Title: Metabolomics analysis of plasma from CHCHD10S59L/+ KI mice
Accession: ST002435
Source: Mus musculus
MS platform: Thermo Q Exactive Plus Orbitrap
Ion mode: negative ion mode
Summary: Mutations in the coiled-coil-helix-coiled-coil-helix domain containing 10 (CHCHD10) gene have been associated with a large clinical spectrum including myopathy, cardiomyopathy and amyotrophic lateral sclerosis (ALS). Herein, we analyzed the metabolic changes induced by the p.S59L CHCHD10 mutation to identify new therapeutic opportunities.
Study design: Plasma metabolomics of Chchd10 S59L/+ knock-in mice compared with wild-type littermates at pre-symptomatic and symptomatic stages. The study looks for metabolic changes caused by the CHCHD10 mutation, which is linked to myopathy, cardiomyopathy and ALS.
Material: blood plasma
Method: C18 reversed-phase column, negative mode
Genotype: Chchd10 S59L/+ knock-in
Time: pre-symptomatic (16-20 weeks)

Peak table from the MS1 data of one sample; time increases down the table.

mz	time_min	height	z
373.086	10.78	7.3e5	1
271.156	10.78	4.0e5	1
435.057	10.78	2.7e5	-
295.070	10.78	1.8e5	-
475.230	10.78	1.8e5	-
310.203	10.78	5.7e5	1
441.074	10.78	2.7e5	-
323.050	10.78	2.0e5	-
393.229	10.78	1.9e5	-
115.932	10.79	1.9e5	-
311.177	10.79	5.6e5	1
301.156	10.79	1.7e5	-
115.907	10.79	1.7e5	-
245.140	10.80	2.8e5	-
183.102	10.80	2.2e5	-
221.082	10.81	2.8e5	-
273.171	10.81	1.7e5	-
371.256	10.82	1.0e6	1
287.151	10.82	7.4e5	-
323.040	10.82	3.8e5	1
390.036	10.82	1.8e5	-
403.282	10.83	2.3e5	-
309.133	10.83	1.9e5	-
188.951	10.83	3.5e5	-
377.071	10.83	2.3e5	1
457.020	10.83	2.1e5	-
389.032	10.84	8.9e5	-
313.166	10.84	5.0e5	1
256.939	10.84	2.1e5	-
214.087	10.84	5.6e5	1
146.960	10.84	5.3e5	-
190.948	10.84	2.5e5	-
256.192	10.84	5.4e5	1
144.961	10.84	1.7e5	-
361.203	10.85	1.9e5	-
343.026	10.85	2.1e5	-
118.926	10.86	3.2e5	-
417.214	10.86	2.4e5	1
285.182	10.87	3.9e5	-
267.122	10.88	2.3e5	-
331.177	10.88	1.9e5	-
180.102	10.89	6.1e5	1
157.011	10.89	2.9e5	-
259.155	10.90	2.2e5	-
201.149	10.91	8.3e5	1
262.145	10.92	3.2e5	1
272.187	10.92	1.9e5	-
370.224	10.92	2.3e5	1
249.111	10.93	6.2e5	1
193.087	10.93	4.6e5	1
255.124	10.93	3.7e5	-
333.136	10.93	3.2e5	-
317.099	10.93	1.9e5	-
469.202	10.93	5.0e5	1
449.277	10.93	3.0e5	-
373.227	10.93	2.2e5	-
349.003	10.93	9.3e5	1
183.138	10.93	3.6e5	-
241.108	10.93	2.9e5	-
243.124	10.93	2.5e5	-
540.366	10.94	3.0e5	1
447.098	10.94	2.2e5	-
355.167	10.94	2.2e5	-
245.049	10.94	1.9e5	-
213.113	10.95	8.0e5	1
379.110	10.95	4.6e5	-
146.960	10.95	4.4e5	-
333.105	10.95	2.6e5	-
395.075	10.95	1.8e5	-
109.985	10.95	1.0e6	-
343.061	10.95	4.1e5	1
319.153	10.95	3.7e5	1
195.102	10.95	3.4e5	-
509.260	10.95	2.2e5	-
626.312	10.95	1.8e5	1
177.091	10.96	4.1e5	1
326.129	10.96	2.9e5	-
498.356	10.96	2.1e5	-
373.094	10.96	1.8e5	-
311.123	10.96	1.2e6	1
372.135	10.96	7.0e5	1
342.102	10.96	7.0e5	1
228.160	10.96	6.5e5	-
446.139	10.96	6.5e5	1
440.122	10.96	4.5e5	1
507.342	10.96	3.3e5	1
225.150	10.96	2.8e5	-
278.153	10.96	2.6e5	-
371.105	10.96	2.2e5	1
514.127	10.96	2.2e5	-
508.109	10.96	2.2e5	1
575.330	10.96	2.0e5	-
264.159	10.97	8.8e5	1
243.135	10.97	2.5e5	-
441.298	10.97	2.3e5	-
250.076	10.97	1.9e5	-
508.301	10.97	1.9e5	-
300.135	10.97	4.7e5	1
121.065	10.97	3.8e5	-
309.133	10.98	2.6e5	-
199.097	10.98	1.8e5	-
287.151	10.98	1.0e6	1
369.229	10.98	7.4e5	-
269.011	11.00	1.0e6	1
121.065	11.00	4.3e5	-
118.926	11.00	3.4e5	-
336.998	11.01	2.5e5	-
207.102	11.01	1.9e5	-
244.156	11.02	1.8e5	-
211.134	11.03	1.2e6	1
257.176	11.03	3.4e5	1
253.145	11.03	1.0e6	-
365.197	11.03	2.2e5	-
191.107	11.03	1.7e5	-
209.154	11.04	4.0e5	1
321.133	11.04	2.6e5	-
304.214	11.05	3.8e5	1
251.127	11.05	3.1e5	-
323.148	11.05	6.2e5	1
272.187	11.05	3.9e5	1
345.229	11.05	1.1e6	1
392.206	11.05	4.0e5	1
395.256	11.06	5.7e5	1
262.145	11.06	4.2e5	1
367.212	11.06	3.6e5	-
391.136	11.06	1.8e5	-
261.026	11.06	2.5e5	-
209.118	11.06	2.3e5	-
299.187	11.07	2.3e5	-
323.187	11.07	2.3e5	1
293.188	11.09	1.8e5	-
399.203	11.09	7.2e5	1
210.150	11.09	3.3e5	1
612.317	11.09	3.2e5	1
367.224	11.10	6.7e5	1
431.229	11.10	5.6e5	1
255.161	11.11	2.8e5	-
309.208	11.12	2.4e5	-
343.213	11.12	1.9e5	-
327.172	11.12	2.2e5	1
309.171	11.13	2.6e5	1
409.271	11.13	6.3e5	1
225.113	11.13	5.2e5	1
327.182	11.13	3.7e5	1
427.282	11.13	2.1e5	-
285.171	11.14	2.8e5	1
367.261	11.14	2.0e5	-
353.034	11.14	1.9e5	-
191.107	11.15	3.8e5	-
411.076	11.16	2.1e5	-
173.118	11.17	8.0e5	1
319.114	11.17	7.9e5	1
483.218	11.17	5.3e5	1
554.382	11.17	2.9e5	-
393.266	11.17	2.3e5	-
214.145	11.17	8.9e5	1
387.102	11.17	3.5e5	-
395.206	11.17	3.0e5	1
628.348	11.17	2.7e5	-
439.270	11.17	2.6e5	1
287.187	11.17	2.5e5	-
313.098	11.17	2.4e5	-
373.141	11.17	2.1e5	1
171.102	11.17	2.1e5	-
640.328	11.17	2.0e5	1
357.204	11.17	2.0e5	-
323.148	11.17	5.9e5	1
230.997	11.17	4.3e5	-
391.136	11.17	2.0e5	-
381.085	11.17	1.8e5	-
465.209	11.18	3.1e5	1
522.356	11.18	1.1e6	1
608.302	11.18	2.9e5	1
512.371	11.18	2.2e5	1
397.222	11.19	1.1e6	1
280.062	11.20	3.9e5	1
270.208	11.20	2.4e5	-
258.172	11.21	3.1e5	-
253.145	11.21	3.8e5	1
199.043	11.21	5.2e5	-
342.229	11.21	3.1e5	1
255.122	11.22	3.2e5	-
331.192	11.22	3.2e5	1
118.926	11.22	3.1e5	-
223.134	11.22	4.4e5	1
387.243	11.23	2.9e5	1
118.926	11.23	3.4e5	-
329.177	11.23	2.0e5	1
257.176	11.23	1.9e5	-
351.266	11.23	1.8e5	-
190.928	11.24	4.6e5	-
372.240	11.25	6.0e5	1
410.222	11.25	4.3e5	1
333.169	11.25	3.4e5	1
488.239	11.25	3.1e5	-
117.918	11.25	8.1e5	-
287.151	11.25	1.7e5	-
213.149	11.26	6.7e5	1
353.198	11.26	6.2e5	1
399.203	11.26	5.3e5	1
259.192	11.26	5.1e5	1
393.240	11.26	4.6e5	1
275.006	11.26	2.3e5	-
359.264	11.27	2.1e5	-
185.118	11.27	3.6e5	-
341.187	11.27	1.9e5	1
354.229	11.28	7.6e5	1
211.134	11.28	5.5e5	-
358.261	11.28	1.0e6	-
271.192	11.28	1.8e5	-
283.153	11.29	8.1e5	1
118.926	11.29	3.0e5	-
351.141	11.29	2.7e5	-
227.129	11.29	6.8e5	1
289.203	11.29	4.2e5	1
256.192	11.30	9.5e5	1
426.124	11.30	4.3e5	-
199.134	11.30	3.1e5	-
363.219	11.30	2.1e5	-
237.150	11.30	2.6e5	-
335.223	11.30	2.3e5	1
443.157	11.30	2.3e5	1
270.172	11.30	2.0e5	-
376.271	11.30	1.8e5	1
388.271	11.31	3.8e5	-
118.926	11.31	3.1e5	-
375.104	11.32	2.0e5	-
154.063	11.32	1.7e5	-
307.117	11.32	8.8e5	1
228.160	11.33	6.9e5	1
409.272	11.34	3.7e5	1
283.192	11.34	1.7e5	-
333.208	11.34	3.7e5	1
241.145	11.34	2.6e5	-
326.904	11.34	1.7e5	-
374.255	11.35	7.6e5	1
90.932	11.35	3.2e5	-
405.151	11.36	8.3e5	1
473.139	11.36	3.2e5	1
118.926	11.36	2.7e5	-
399.134	11.36	2.5e5	-
307.203	11.36	2.2e5	-
314.198	11.36	1.7e5	-
497.139	11.37	6.6e5	1
242.140	11.37	5.3e5	1
393.102	11.37	3.9e5	1
329.152	11.37	3.1e5	1
565.127	11.37	2.8e5	1
376.099	11.37	1.7e5	-
220.146	11.37	1.1e6	1
587.360	11.37	3.6e5	1
559.109	11.37	1.8e5	-
309.171	11.38	7.3e5	1
423.135	11.38	6.1e5	1
351.218	11.38	5.4e5	1
341.198	11.38	3.7e5	1
351.135	11.38	3.4e5	1
491.122	11.38	3.2e5	1
609.342	11.38	2.4e5	1
377.159	11.38	1.7e5	-
259.192	11.38	7.9e5	1
399.203	11.38	6.8e5	1
316.156	11.38	3.8e5	1
179.107	11.40	1.8e5	-
323.223	11.41	4.8e5	1
271.192	11.41	1.9e5	-
344.245	11.41	5.7e5	1
239.165	11.41	2.4e5	-
359.208	11.42	2.1e5	-
411.287	11.42	6.3e5	1
118.926	11.42	2.9e5	-
292.154	11.43	2.4e5	-
340.213	11.43	2.2e5	1
211.134	11.44	8.3e5	1
357.248	11.44	5.6e5	-
331.214	11.44	2.2e5	-
285.165	11.44	1.7e5	-
299.187	11.44	1.0e6	1
664.310	11.44	4.9e5	-
173.926	11.44	4.1e5	-
279.122	11.44	2.1e5	-
662.294	11.45	4.3e5	1
118.926	11.45	3.0e5	-
730.281	11.45	1.8e5	1
732.297	11.45	1.7e5	1
230.986	11.46	2.2e5	-
267.161	11.47	5.9e5	1
342.229	11.47	2.8e5	1
258.900	11.47	2.5e5	-
354.229	11.48	1.9e5	-
117.918	11.48	7.9e5	-
333.130	11.49	1.1e6	1
256.903	11.49	6.6e5	-
327.113	11.49	3.7e5	-
395.101	11.49	2.3e5	-
469.105	11.49	2.0e5	1
225.150	11.49	1.8e5	-
401.117	11.50	4.3e5	1
301.166	11.50	1.8e5	-
254.906	11.50	6.5e5	-
284.224	11.50	2.5e5	-
347.185	11.50	4.4e5	1
329.198	11.51	1.1e6	-
353.234	11.51	3.7e5	1
270.172	11.51	3.0e5	-
118.926	11.51	2.9e5	-
351.180	11.51	2.8e5	-
277.142	11.53	3.9e5	1
295.155	11.54	1.9e5	-
405.265	11.54	2.9e5	1
212.129	11.56	1.7e5	-
399.203	11.57	1.2e6	1
326.234	11.57	5.4e5	-
416.375	11.57	3.9e5	1
228.160	11.57	3.3e5	-
543.256	11.57	2.0e5	-
431.229	11.57	1.8e5	-
407.281	11.57	5.4e5	1
259.192	11.57	1.8e5	-
475.269	11.58	6.0e5	-
349.203	11.58	4.2e5	1
333.208	11.58	3.9e5	1
455.256	11.58	2.6e5	-
227.165	11.58	8.9e5	1
187.133	11.59	7.4e5	-
352.250	11.59	2.2e5	1
169.123	11.59	2.0e5	-
476.272	11.59	1.7e5	-
343.250	11.60	6.1e5	-
338.196	11.60	3.4e5	1
201.149	11.60	4.4e5	-
341.234	11.60	2.8e5	1
303.218	11.60	2.3e5	-
157.086	11.61	3.9e5	-
229.181	11.61	8.1e5	1
337.164	11.61	2.4e5	-
620.321	11.61	1.7e5	-
354.229	11.62	5.2e5	-
211.134	11.62	1.7e5	-
213.149	11.62	7.9e5	1
387.240	11.62	3.0e5	1
283.156	11.62	1.8e5	-
290.140	11.63	3.3e5	1
351.180	11.64	5.3e5	1
311.187	11.64	1.7e5	-
253.145	11.64	2.1e5	-
473.253	11.64	1.9e5	1
118.926	11.65	3.2e5	-
304.023	11.65	2.6e5	-
342.229	11.65	2.4e5	1
327.218	11.65	1.0e6	1
451.271	11.65	9.0e5	1
117.918	11.65	8.5e5	-
511.249	11.65	4.5e5	1
311.223	11.66	7.3e5	-
208.098	11.66	1.9e5	-
395.206	11.66	1.8e5	-
302.026	11.66	6.7e5	1
307.192	11.67	4.9e5	1
473.328	11.67	3.0e5	1
245.176	11.68	1.8e5	-
225.150	11.68	3.4e5	1
197.118	11.68	2.2e5	-
254.176	11.69	4.4e5	1
421.223	11.69	2.0e5	-
353.234	11.69	8.4e5	1
118.926	11.70	3.0e5	-
411.238	11.70	1.9e5	-
331.192	11.70	1.7e5	-
241.145	11.71	3.5e5	1
316.250	11.72	1.0e6	1
273.208	11.72	6.9e5	-
351.218	11.72	3.9e5	1
118.926	11.72	2.7e5	-
554.311	11.73	2.5e5	1
257.049	11.73	8.2e5	1
286.052	11.73	3.5e5	1
287.082	11.73	1.9e5	-
355.070	11.74	2.1e5	-
193.087	11.74	2.5e5	-
517.131	11.75	2.1e5	1
421.156	11.75	5.0e5	1
499.172	11.75	4.9e5	1
342.229	11.75	2.5e5	1
511.249	11.75	4.6e5	1
351.180	11.76	4.5e5	1
256.192	11.76	4.9e5	1
315.218	11.76	1.8e5	-
339.218	11.78	4.4e5	-
354.229	11.78	3.1e5	1
431.266	11.78	3.0e5	1
249.150	11.78	2.0e5	-
429.250	11.78	4.0e5	1
365.195	11.79	4.6e5	1
358.170	11.79	2.4e5	-
381.192	11.79	2.1e5	-
347.146	11.79	4.1e5	1
415.133	11.79	2.1e5	-
523.262	11.80	2.7e5	1
114.989	11.80	1.7e5	-
